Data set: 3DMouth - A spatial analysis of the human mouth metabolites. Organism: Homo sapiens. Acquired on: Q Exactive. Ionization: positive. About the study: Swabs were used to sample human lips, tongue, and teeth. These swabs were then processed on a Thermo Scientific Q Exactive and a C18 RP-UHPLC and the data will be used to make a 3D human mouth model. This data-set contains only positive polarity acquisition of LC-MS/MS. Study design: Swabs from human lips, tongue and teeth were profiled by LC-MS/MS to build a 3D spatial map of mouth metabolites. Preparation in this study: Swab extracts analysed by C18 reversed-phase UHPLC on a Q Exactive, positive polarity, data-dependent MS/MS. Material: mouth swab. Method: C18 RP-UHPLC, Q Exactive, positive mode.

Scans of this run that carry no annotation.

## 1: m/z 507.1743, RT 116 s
| m/z | intensidad |
| :--- | :--- |
| 114.0928 | 4 |
| 163.0277 | 20 |
| 181.0384 | 5 |
| 255.0579 | 3 |
| 257.1030 | 3 |
| 273.0641 | 100 |
| 274.0659 | 11 |
| 274.0937 | 7 |
| 291.0746 | 38 |
| 292.0776 | 5 |

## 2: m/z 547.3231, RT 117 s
| m/z | intensidad |
| :--- | :--- |
| 87.0446 | 11 |
| 114.0916 | 43 |
| 123.0932 | 2 |
| 155.0702 | 28 |
| 158.1175 | 100 |
| 159.1214 | 8 |
| 303.1433 | 20 |
| 304.1509 | 4 |
| 547.3229 | 36 |

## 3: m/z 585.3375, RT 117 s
| m/z | intensidad |
| :--- | :--- |
| 102.0917 | 14 |
| 114.0916 | 43 |
| 123.0917 | 9 |
| 158.1174 | 100 |
| 159.1211 | 9 |
| 193.0969 | 21 |
| 219.0762 | 30 |
| 336.1428 | 10 |
| 341.1603 | 41 |
| 342.1629 | 10 |

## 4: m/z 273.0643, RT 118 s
| m/z | intensidad |
| :--- | :--- |
| 114.0916 | 41 |
| 119.0017 | 19 |
| 126.0914 | 15 |
| 158.1176 | 20 |
| 163.0276 | 100 |
| 170.1537 | 20 |
| 181.0383 | 34 |
| 214.0582 | 22 |
| 257.0641 | 21 |
| 273.0641 | 87 |

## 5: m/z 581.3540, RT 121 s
| m/z | intensidad |
| :--- | :--- |
| 114.0915 | 37 |
| 158.1174 | 100 |
| 159.1209 | 9 |
| 193.0608 | 9 |
| 219.0761 | 6 |
| 237.0866 | 61 |
| 238.0899 | 8 |
| 245.1855 | 10 |
| 319.1653 | 6 |
| 581.3539 | 46 |

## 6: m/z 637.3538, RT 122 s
| m/z | intensidad |
| :--- | :--- |
| 114.0915 | 35 |
| 155.0700 | 3 |
| 158.1174 | 100 |
| 159.1209 | 8 |
| 637.3536 | 25 |

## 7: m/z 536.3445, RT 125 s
| m/z | intensidad |
| :--- | :--- |
| 114.0915 | 37 |
| 158.1174 | 100 |
| 159.1210 | 9 |
| 175.0501 | 3 |
| 219.0762 | 91 |
| 220.0795 | 13 |
| 245.1860 | 8 |
| 292.1651 | 40 |
| 293.1681 | 7 |
| 536.3435 | 34 |

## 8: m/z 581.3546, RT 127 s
| m/z | intensidad |
| :--- | :--- |
| 114.0915 | 39 |
| 158.1174 | 100 |
| 159.1208 | 10 |
| 193.0605 | 8 |
| 193.0970 | 7 |
| 219.0761 | 7 |
| 237.0866 | 72 |
| 238.0897 | 10 |
| 245.1857 | 11 |
| 581.3536 | 46 |

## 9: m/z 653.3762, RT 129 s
| m/z | intensidad |
| :--- | :--- |
| 114.0915 | 37 |
| 155.0700 | 7 |
| 158.1174 | 100 |
| 159.1208 | 7 |
| 173.0810 | 4 |
| 175.0864 | 31 |
| 176.0900 | 3 |
| 193.0966 | 6 |
| 409.1955 | 6 |
| 653.3746 | 35 |

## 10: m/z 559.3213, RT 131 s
| m/z | intensidad |
| :--- | :--- |
| 99.0444 | 12 |
| 114.0915 | 40 |
| 115.0949 | 2 |
| 155.0701 | 35 |
| 156.0732 | 3 |
| 158.1174 | 100 |
| 159.1209 | 9 |
| 315.1432 | 14 |
| 316.1466 | 3 |
| 559.3216 | 26 |

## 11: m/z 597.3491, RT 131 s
| m/z | intensidad |
| :--- | :--- |
| 114.0915 | 40 |
| 158.1174 | 100 |
| 159.1209 | 10 |
| 219.0761 | 29 |
| 237.0865 | 23 |
| 245.1855 | 9 |
| 277.1180 | 9 |
| 353.1702 | 22 |
| 354.1732 | 5 |
| 597.3489 | 31 |

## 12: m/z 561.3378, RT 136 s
| m/z | intensidad |
| :--- | :--- |
| 101.0601 | 13 |
| 114.0915 | 40 |
| 115.0950 | 3 |
| 155.0701 | 36 |
| 156.0735 | 4 |
| 158.1174 | 100 |
| 159.1210 | 12 |
| 317.1589 | 17 |
| 318.1631 | 3 |
| 561.3378 | 33 |

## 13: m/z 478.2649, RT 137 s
| m/z | intensidad |
| :--- | :--- |
| 114.0915 | 17 |
| 123.0928 | 3 |
| 140.0694 | 4 |
| 155.0722 | 14 |
| 158.1194 | 5 |
| 158.1563 | 17 |
| 240.2319 | 100 |
| 305.1513 | 4 |
| 429.8445 | 3 |
| 433.2127 | 6 |

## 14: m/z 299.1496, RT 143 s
| m/z | intensidad |
| :--- | :--- |
| 106.0654 | 7 |
| 108.0685 | 6 |
| 123.0918 | 100 |
| 124.0953 | 8 |
| 149.0710 | 4 |
| 151.0865 | 27 |
| 163.0277 | 4 |
| 203.0226 | 4 |
| 229.0381 | 5 |
| 273.0644 | 4 |

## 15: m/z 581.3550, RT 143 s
| m/z | intensidad |
| :--- | :--- |
| 114.0916 | 35 |
| 158.1175 | 100 |
| 193.0607 | 12 |
| 237.0867 | 58 |
| 238.0905 | 8 |
| 245.1855 | 11 |
| 301.0591 | 25 |
| 319.1642 | 10 |
| 337.1751 | 10 |
| 581.3544 | 39 |

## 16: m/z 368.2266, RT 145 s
| m/z | intensidad |
| :--- | :--- |
| 108.0822 | 12 |
| 114.0915 | 25 |
| 123.0918 | 15 |
| 151.0865 | 100 |
| 152.0903 | 24 |
| 155.0702 | 12 |
| 158.1175 | 20 |
| 173.0811 | 14 |
| 217.1067 | 38 |
| 239.0885 | 35 |

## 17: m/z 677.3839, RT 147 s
| m/z | intensidad |
| :--- | :--- |
| 111.0443 | 4 |
| 114.0915 | 38 |
| 155.0701 | 30 |
| 156.0736 | 3 |
| 158.1174 | 100 |
| 159.1208 | 9 |
| 173.0806 | 8 |
| 217.1068 | 4 |
| 433.2064 | 9 |
| 677.3845 | 31 |

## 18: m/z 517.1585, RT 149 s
| m/z | intensidad |
| :--- | :--- |
| 163.0298 | 2 |
| 229.0382 | 3 |
| 247.0493 | 2 |
| 273.0645 | 3 |
| 301.0265 | 5 |
| 301.0590 | 100 |
| 302.0624 | 14 |
| 319.0696 | 35 |
| 320.0728 | 4 |

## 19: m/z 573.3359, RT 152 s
| m/z | intensidad |
| :--- | :--- |
| 113.0599 | 12 |
| 114.0916 | 42 |
| 115.0949 | 2 |
| 155.0702 | 38 |
| 156.0738 | 3 |
| 158.1175 | 100 |
| 159.1209 | 10 |
| 329.1592 | 14 |
| 330.1634 | 2 |
| 573.3378 | 24 |

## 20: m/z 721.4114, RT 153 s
| m/z | intensidad |
| :--- | :--- |
| 111.0443 | 5 |
| 114.0915 | 42 |
| 155.0701 | 30 |
| 156.0735 | 3 |
| 158.1174 | 100 |
| 159.1208 | 9 |
| 173.0807 | 9 |
| 217.1068 | 5 |
| 477.2325 | 4 |
| 721.4105 | 25 |

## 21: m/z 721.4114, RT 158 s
| m/z | intensidad |
| :--- | :--- |
| 111.0442 | 4 |
| 114.0915 | 38 |
| 155.0701 | 28 |
| 158.1174 | 100 |
| 159.1209 | 8 |
| 173.0807 | 8 |
| 217.1068 | 5 |
| 389.1800 | 3 |
| 477.2323 | 4 |
| 721.4104 | 32 |

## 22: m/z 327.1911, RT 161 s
| m/z | intensidad |
| :--- | :--- |
| 149.0709 | 15 |
| 149.1072 | 13 |
| 175.0864 | 34 |
| 192.0765 | 9 |
| 193.0970 | 100 |
| 194.1004 | 13 |
| 207.0658 | 20 |
| 211.1075 | 36 |
| 251.1390 | 33 |
| 327.1959 | 10 |

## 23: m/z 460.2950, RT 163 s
| m/z | intensidad |
| :--- | :--- |
| 89.0601 | 11 |
| 103.0757 | 100 |
| 114.0915 | 40 |
| 123.0918 | 27 |
| 135.0472 | 10 |
| 147.0470 | 15 |
| 147.1014 | 36 |
| 149.0710 | 10 |
| 179.0759 | 9 |
| 191.0732 | 12 |

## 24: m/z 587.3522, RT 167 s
| m/z | intensidad |
| :--- | :--- |
| 114.0916 | 55 |
| 127.0754 | 14 |
| 155.0701 | 33 |
| 158.1175 | 99 |
| 193.0971 | 100 |
| 221.0008 | 16 |
| 264.0646 | 32 |
| 308.0725 | 42 |
| 353.0427 | 45 |
| 587.3542 | 25 |

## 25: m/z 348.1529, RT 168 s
| m/z | intensidad |
| :--- | :--- |
| 114.0915 | 4 |
| 155.0703 | 3 |
| 173.0809 | 3 |
| 175.0451 | 4 |
| 188.0793 | 19 |
| 217.1069 | 6 |
| 232.0690 | 41 |
| 233.0724 | 5 |
| 333.1539 | 3 |
| 348.1530 | 100 |

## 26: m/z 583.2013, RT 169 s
| m/z | intensidad |
| :--- | :--- |
| 193.0971 | 2 |
| 303.0948 | 100 |
| 304.0980 | 17 |

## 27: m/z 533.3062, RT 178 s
| m/z | intensidad |
| :--- | :--- |
| 89.0602 | 59 |
| 103.0757 | 100 |
| 133.0859 | 43 |
| 147.1015 | 39 |
| 149.0709 | 11 |
| 177.1118 | 12 |
| 193.0970 | 93 |
| 194.1005 | 10 |
| 385.2426 | 15 |
| 533.3038 | 22 |

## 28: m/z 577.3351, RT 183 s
| m/z | intensidad |
| :--- | :--- |
| 89.0602 | 63 |
| 103.0757 | 100 |
| 133.0859 | 45 |
| 147.1014 | 35 |
| 149.0709 | 10 |
| 177.1118 | 12 |
| 193.0970 | 98 |
| 194.1005 | 10 |
| 429.2686 | 10 |
| 577.3312 | 9 |

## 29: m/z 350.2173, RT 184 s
| m/z | intensidad |
| :--- | :--- |
| 111.0443 | 29 |
| 129.0546 | 13 |
| 155.0701 | 40 |
| 173.0807 | 46 |
| 181.0858 | 9 |
| 185.0808 | 11 |
| 217.1068 | 100 |
| 218.1101 | 13 |
| 227.0911 | 17 |
| 333.1539 | 40 |

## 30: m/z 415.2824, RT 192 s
| m/z | intensidad |
| :--- | :--- |
| 100.0760 | 20 |
| 123.0917 | 100 |
| 149.0708 | 35 |
| 167.0813 | 50 |
| 248.1389 | 17 |
| 297.1341 | 27 |
| 315.1445 | 39 |
| 316.1478 | 9 |
| 370.2232 | 27 |
| 371.2263 | 9 |
